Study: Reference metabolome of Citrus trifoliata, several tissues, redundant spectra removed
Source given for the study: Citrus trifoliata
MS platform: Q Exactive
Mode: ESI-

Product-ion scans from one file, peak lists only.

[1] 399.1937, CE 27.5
59.0124/100
61.9870/57
64.0426/30
85.0284/29
179.8798/23
196.1699/94
263.0949/30

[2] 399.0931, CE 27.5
57.0332/18
59.0126/5
71.0124/5
83.0126/8
85.0282/100
101.0232/5
111.0076/27
129.0183/42
134.0364/10
161.0443/3
193.0496/8
205.0347/24
223.0453/20

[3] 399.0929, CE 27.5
57.0332/18
59.0124/18
71.0124/14
83.0127/10
85.0282/100
101.0231/11
108.0444/12
111.0076/36
129.0182/40
134.0362/11
152.0343/19
166.0498/11
205.0345/39
223.0452/100

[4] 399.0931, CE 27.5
55.0176/4
57.0332/16
71.0124/6
83.0126/7
85.0282/100
101.0231/5
111.0076/28
129.0183/37
134.0363/11
193.0499/8
205.0346/27
223.0452/22

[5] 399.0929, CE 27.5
57.0332/12
59.0125/14
71.0125/8
83.0125/7
85.0282/74
101.0234/7
111.0076/29
129.0182/31
134.0363/10
165.0545/6
205.0345/34
223.0452/100
237.1123/6
253.1082/7

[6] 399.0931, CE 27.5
57.0332/18
59.0125/5
71.0125/7
83.0125/10
85.0282/100
99.0075/4
101.0232/6
111.0076/28
125.0235/7
129.0182/41
134.0364/11
193.0500/6
205.0347/32
223.0453/26

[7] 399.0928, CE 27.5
57.0332/18
59.0125/14
71.0124/8
83.0125/8
85.0282/100
111.0076/29
129.0183/41
134.0363/15
136.0156/14
151.0391/30
193.0502/8
205.0346/20
211.0607/24
223.0455/13

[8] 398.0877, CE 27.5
54.9920/4
58.0903/5
59.0125/5
60.0463/4
61.9870/100
182.0964/8
183.0997/5
198.0916/6
199.0952/9
295.7146/4

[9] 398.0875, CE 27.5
61.9869/100
69.9582/10

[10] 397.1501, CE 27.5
59.0125/71
71.0125/100
73.0282/27
83.0125/16
85.0282/48
89.0231/54
99.0075/10
101.0232/67
113.0232/56
119.0339/23
121.0284/24
161.0446/19
179.0553/24
397.1503/27

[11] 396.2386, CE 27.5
58.0807/4
59.0125/100
60.0158/16
61.0168/28
96.9590/9
150.8876/4
216.8609/4
307.8064/5
318.2422/4
388.3602/4

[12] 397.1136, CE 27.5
59.0126/3
161.0234/8
176.0470/39
191.0706/39
201.0183/3
217.0500/8
235.0607/100
236.0637/5
397.1112/3

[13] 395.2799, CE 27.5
52.0148/4
59.0125/100
62.4126/3
71.4214/8
72.3101/3
136.4887/4
226.4786/4

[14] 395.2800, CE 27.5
59.0125/100

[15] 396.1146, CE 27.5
59.0125/67
61.9870/100
71.0125/13
72.9918/5
85.0284/25
89.0233/8
101.0235/10
113.0227/9
147.0443/8
163.0598/7
164.0706/15
175.0397/6
188.0708/54
189.0739/5

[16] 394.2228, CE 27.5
59.0125/100
60.0158/25
61.0167/27
252.2740/3
316.2247/3
345.2439/6
363.2515/7

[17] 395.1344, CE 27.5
57.0332/4
59.0125/16
71.0125/11
85.0282/27
103.0389/44
131.0492/5
133.0648/4
147.0441/86
148.0473/4
161.0598/56
162.0634/4
189.0549/14
395.1342/100

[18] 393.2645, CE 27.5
59.0125/100

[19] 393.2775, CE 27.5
50.7735/74
67.3963/73
73.2307/71
74.3591/67
74.8160/72
78.6785/76
82.4225/83
84.4795/75
98.4314/85
127.3847/90
285.5573/100
330.0651/85

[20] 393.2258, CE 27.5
59.0125/56
61.9870/11
139.1118/10
171.1019/9
193.0838/15
197.1170/10
211.1333/14
233.1154/79
251.1128/7
293.1251/9
293.2122/16
311.2226/100
312.2257/8
393.2230/15

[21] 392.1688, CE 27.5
59.0125/3
61.9870/100

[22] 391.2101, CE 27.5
59.0125/56
111.0804/17
165.1279/6
169.1227/6
197.1176/66
215.1039/8
233.1154/100
234.1192/6
251.1138/7
291.1965/14
293.1245/16
309.2070/48
331.1878/9
391.2095/10

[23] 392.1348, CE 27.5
59.0125/15
61.9870/100
99.9247/4
171.1017/3
189.0182/11
260.0686/5
310.2098/4
329.1388/4

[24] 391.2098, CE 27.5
59.0125/58
111.0804/39
169.1230/8
197.1176/100
211.1337/9
219.0996/90
233.1158/37
249.1338/10
251.1136/23
291.1965/19
293.0460/13
293.1246/35
309.2069/80
331.1890/32

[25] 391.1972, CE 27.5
59.0125/100

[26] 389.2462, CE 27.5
55.0542/34
59.0124/100
71.0124/34
80.9642/56
131.8385/38
152.9948/45
168.0507/40
375.6967/40

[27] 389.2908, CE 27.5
59.0125/100
80.9638/7
80.9694/4
152.9958/4
255.2323/7

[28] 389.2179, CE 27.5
59.0125/96
71.0125/100
73.0281/33
83.0125/16
85.0282/43
89.0231/30
95.0126/10
99.0075/14
101.0232/88
113.0232/44
119.0338/10
161.0445/52
227.1644/12
389.2186/36

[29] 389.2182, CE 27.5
59.0125/71
71.0125/100
73.0281/34
83.0125/17
85.0282/43
89.0231/23
99.0075/14
101.0232/94
113.0232/43
119.0339/9
159.0289/9
161.0446/52
227.1648/12
389.2189/23

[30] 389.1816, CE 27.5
59.0125/18
71.0125/6
89.0231/4
101.0232/3
113.0231/4
165.1275/21
183.1382/70
184.1417/4
227.1283/100
228.1319/5
251.1282/4
329.2337/4
347.2437/20

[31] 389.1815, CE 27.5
59.0125/100
71.0125/16
73.0281/6
85.0281/5
89.0231/8
101.0232/10
113.0232/8
119.0338/3

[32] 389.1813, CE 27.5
59.0125/100
71.0125/30
73.0282/13
83.0126/5
85.0282/11
89.0231/11
97.0647/7
101.0232/21
113.0233/13
119.0338/4
161.0446/10
167.1066/5
185.1176/4
347.1708/9

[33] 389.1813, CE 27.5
59.0125/100
71.0125/30
73.0282/13
83.0126/5
85.0282/11
89.0231/11
97.0647/7
101.0232/21
113.0233/13
119.0338/4
161.0446/10
167.1066/5
185.1176/4
347.1708/9

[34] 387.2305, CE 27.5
56.9279/34
59.0124/100
85.0283/64
101.0232/43
108.1234/38
113.0229/44
151.0401/37
167.9786/38
214.0229/41
222.0054/38

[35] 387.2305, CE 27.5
59.0125/100
61.9870/37
71.0125/54
250.8452/41
264.9766/40
337.8454/46

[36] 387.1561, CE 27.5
59.0125/5
107.0364/10
122.0600/52
131.0365/5
132.0445/10
139.0263/3
152.0708/100
153.0743/4
158.0239/13
162.0551/6
190.0503/52
222.0767/43
355.1291/5
387.1559/85

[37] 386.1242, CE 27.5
59.0126/14
158.0238/54
186.0188/31
230.0086/92
231.0160/16
256.0255/12
258.0040/39
271.0488/14
284.0027/14
301.0598/44
311.9971/91
327.0206/97
342.0426/16
386.1208/100

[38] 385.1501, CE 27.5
59.0125/100
151.0755/4

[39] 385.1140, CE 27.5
59.0125/19
71.0125/12
85.0282/17
89.0231/8
93.0333/46
101.0232/6
103.0388/30
136.0155/17
137.0234/100
151.0389/7
179.0341/45
239.0558/26
265.0927/62
385.1136/85

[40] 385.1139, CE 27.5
93.0333/40
103.0388/4
137.0234/100
138.0267/4
247.0817/3
385.1133/7

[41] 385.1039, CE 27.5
59.0126/4
61.9870/100
85.0283/5

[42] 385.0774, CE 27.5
57.0332/13
59.0125/10
71.0125/9
75.0074/5
85.0282/100
111.0076/6
129.0184/6
134.0363/5
135.0442/9
147.0289/6
149.0234/4
164.0472/5
191.0188/24
209.0294/31

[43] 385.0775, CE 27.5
57.0332/12
59.0125/7
71.0125/5
83.0127/3
85.0282/100
111.0076/5
129.0182/7
134.0362/4
147.0289/11
191.0189/26
209.0296/13

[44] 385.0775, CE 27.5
57.0332/13
59.0125/6
71.0125/5
83.0126/4
85.0282/100
111.0077/5
129.0182/7
134.0364/5
147.0290/11
191.0189/28
209.0296/14

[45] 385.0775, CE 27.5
57.0332/13
59.0125/7
71.0124/4
85.0282/100
129.0182/8
134.0365/4
147.0288/10
191.0189/28
209.0295/18

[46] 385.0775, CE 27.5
57.0332/12
59.0125/7
71.0125/4
85.0282/100
111.0077/5
129.0182/8
134.0361/4
147.0288/14
191.0189/30
209.0295/14

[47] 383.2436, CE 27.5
59.0125/27
71.0125/8
89.0232/12
91.0388/23
111.0803/38
169.1226/8
197.1175/100
198.1208/6
199.1333/6
211.1334/9
263.2016/9
291.1966/45
309.2069/83
310.2101/7

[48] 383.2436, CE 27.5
59.0125/27
71.0125/8
89.0232/12
91.0388/23
111.0803/38
169.1226/8
197.1175/100
198.1208/6
199.1333/6
211.1334/9
263.2016/9
291.1966/45
309.2069/83
310.2101/7

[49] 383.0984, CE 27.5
59.0125/100
93.0333/6
137.0234/11
281.0663/3

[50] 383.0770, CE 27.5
59.0125/10
71.0125/5
89.0234/5
101.0230/4
121.0284/100
181.0651/4
191.0343/9
191.0702/4
225.0550/7
295.0608/11
311.0924/15
313.0717/19
339.0872/18
383.0763/23

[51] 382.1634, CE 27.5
59.0125/3
134.0363/6
166.0265/4
255.0166/6
270.0407/16
282.1496/15
285.0640/12
300.1602/100
301.1638/11

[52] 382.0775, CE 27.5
132.0443/3
175.0265/4
176.0343/100
177.0380/5
220.0241/4
382.0775/19

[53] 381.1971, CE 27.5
79.0540/5
131.0366/8
155.0731/7
166.0653/4
180.0810/9
182.0967/16
198.0917/100
199.0950/5
259.0873/5
381.1976/4

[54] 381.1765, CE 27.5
59.0125/100

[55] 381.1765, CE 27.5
59.0125/100
158.0607/7

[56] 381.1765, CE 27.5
59.0125/100
71.0125/6
85.0284/3
101.0232/4
235.1184/6
381.1768/3

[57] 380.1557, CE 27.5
59.0125/17
71.0126/25
71.0489/6
85.0281/4
88.0391/3
89.0231/8
99.0440/2
101.0233/7
113.0231/4
119.0337/2
146.0813/47
308.1350/5
362.1429/2
380.1559/100

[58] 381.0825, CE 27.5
67.0176/3
73.0283/7
97.0281/4
111.0076/22
117.0336/4
134.0363/86
135.0396/3
143.0340/20
149.0598/4
169.0134/19
178.0262/5
193.0499/100
194.0528/6

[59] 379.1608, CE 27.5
59.0125/100
71.0125/52
85.0282/19
89.0231/71
99.0076/12
101.0232/34
103.0389/15
113.0232/18
119.0338/17
131.0340/10
149.0445/26
191.0554/10
265.0927/47
379.1608/21

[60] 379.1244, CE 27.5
59.0125/32
71.0125/14
85.0282/16
89.0232/13
101.0231/10
103.0388/25
113.0233/6
119.0338/5
176.0340/4
265.0927/100
266.0965/5
